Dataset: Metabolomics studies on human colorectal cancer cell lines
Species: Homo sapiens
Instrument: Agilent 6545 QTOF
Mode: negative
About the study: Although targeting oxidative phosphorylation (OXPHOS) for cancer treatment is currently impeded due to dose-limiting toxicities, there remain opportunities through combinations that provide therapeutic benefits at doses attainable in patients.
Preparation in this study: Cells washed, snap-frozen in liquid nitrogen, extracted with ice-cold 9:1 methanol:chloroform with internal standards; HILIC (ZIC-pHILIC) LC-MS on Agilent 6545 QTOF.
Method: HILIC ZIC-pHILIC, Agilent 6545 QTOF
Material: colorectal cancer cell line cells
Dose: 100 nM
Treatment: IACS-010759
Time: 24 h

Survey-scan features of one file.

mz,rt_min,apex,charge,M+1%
232.941,13.61,4.4e3,-,-
320.895,13.61,2.4e3,-,-
204.087,13.62,3.3e3,-,-
233.039,13.62,2.2e3,-,-
444.996,13.63,3.3e3,-,-
418.099,13.63,3.1e3,-,-
247.451,13.63,2.5e3,-,-
243.062,13.64,2.1e3,-,-
120.053,13.66,5.4e3,-,-
313.952,13.66,3.3e3,-,-
245.918,13.69,2.2e3,-,-
122.968,13.70,6.4e3,-,-
194.906,13.70,2.1e3,-,-
122.982,13.71,3.3e3,-,-
133.991,13.71,2.2e3,-,-
189.036,13.73,2.0e3,-,-
174.957,13.75,5.6e3,-,-
281.003,13.75,3.1e3,-,-
96.979,13.76,4.9e3,-,-
300.040,13.76,2.7e3,-,-
313.952,13.77,3.2e3,-,-
494.993,13.77,2.3e3,-,-
138.942,13.78,2.9e3,-,-
166.070,13.79,4.5e3,-,-
156.946,13.80,2.7e3,-,-
173.082,13.81,6.6e3,-,-
247.446,13.81,2.3e3,-,-
127.948,13.81,2.1e3,-,-
336.897,13.82,3.3e3,-,-
173.098,13.82,3.0e3,-,-
244.906,13.82,2.5e3,-,-
96.981,13.84,4.6e3,-,-
560.900,13.85,6.5e3,-,-
603.989,13.85,2.3e3,-,-
185.082,13.85,2.1e3,-,-
173.097,13.86,2.7e3,-,-
325.205,13.86,2.4e3,-,-
435.106,13.87,4.0e3,-,-
154.056,13.87,2.1e3,-,-
258.940,13.89,3.2e3,-,-
188.956,13.89,3.0e3,-,-
380.999,13.90,2.1e3,-,-
143.047,13.91,4.9e3,-,-
247.451,13.93,2.3e3,-,-
233.077,13.94,4.4e3,-,-
331.000,13.94,2.7e3,-,-
189.032,13.94,2.2e3,-,-
159.081,13.97,5.4e3,-,-
394.998,13.97,4.0e3,-,-
255.132,13.98,2.7e3,-,-
296.073,14.00,7.1e3,-,-
277.092,14.00,2.8e3,-,-
156.065,14.02,2.4e3,-,-
416.111,14.03,3.3e3,-,-
149.060,14.05,8.5e3,-,-
117.088,14.05,3.7e3,-,-
267.160,14.05,2.8e3,-,-
253.019,14.06,2.6e3,-,-
329.116,14.06,2.2e3,-,-
105.020,14.07,3.0e3,-,-
233.097,14.07,2.4e3,-,-
143.062,14.07,2.2e3,-,-
435.106,14.08,3.5e3,-,-
191.017,14.08,2.3e3,-,-
296.093,14.09,3.1e3,-,-
280.903,14.09,2.5e3,-,-
189.076,14.11,2.9e3,-,-
247.454,14.11,2.3e3,-,-
290.036,14.13,3.7e3,-,-
325.205,14.13,2.4e3,-,-
238.127,14.13,2.2e3,-,-
204.913,14.14,4.5e3,-,-
116.928,14.14,2.3e3,-,-
156.950,14.15,2.2e3,-,-
247.448,14.15,2.2e3,-,-
231.004,14.19,3.3e3,-,-
326.031,14.19,3.2e3,-,-
189.033,14.20,2.9e3,-,-
205.072,14.21,7.4e3,-,-
205.088,14.21,4.1e3,-,-
87.009,14.21,2.7e3,-,-
222.043,14.21,2.0e3,-,-
242.104,14.21,2.0e3,-,-
177.040,14.22,5.6e3,-,-
444.996,14.22,3.4e3,-,-
416.112,14.22,2.7e3,-,-
560.900,14.23,7.1e3,-,-
212.041,14.23,5.8e3,-,-
313.952,14.23,3.6e3,-,-
203.092,14.23,2.3e3,-,-
167.087,14.23,2.3e3,-,-
139.014,14.25,2.2e3,-,-
258.940,14.26,2.6e3,-,-
253.116,14.26,2.5e3,-,-
87.020,14.28,2.3e3,-,-
352.098,14.29,6.9e3,1,27
167.071,14.29,4.8e3,-,-
177.056,14.29,2.8e3,-,-
174.971,14.29,2.7e3,-,-
156.946,14.30,2.3e3,-,-
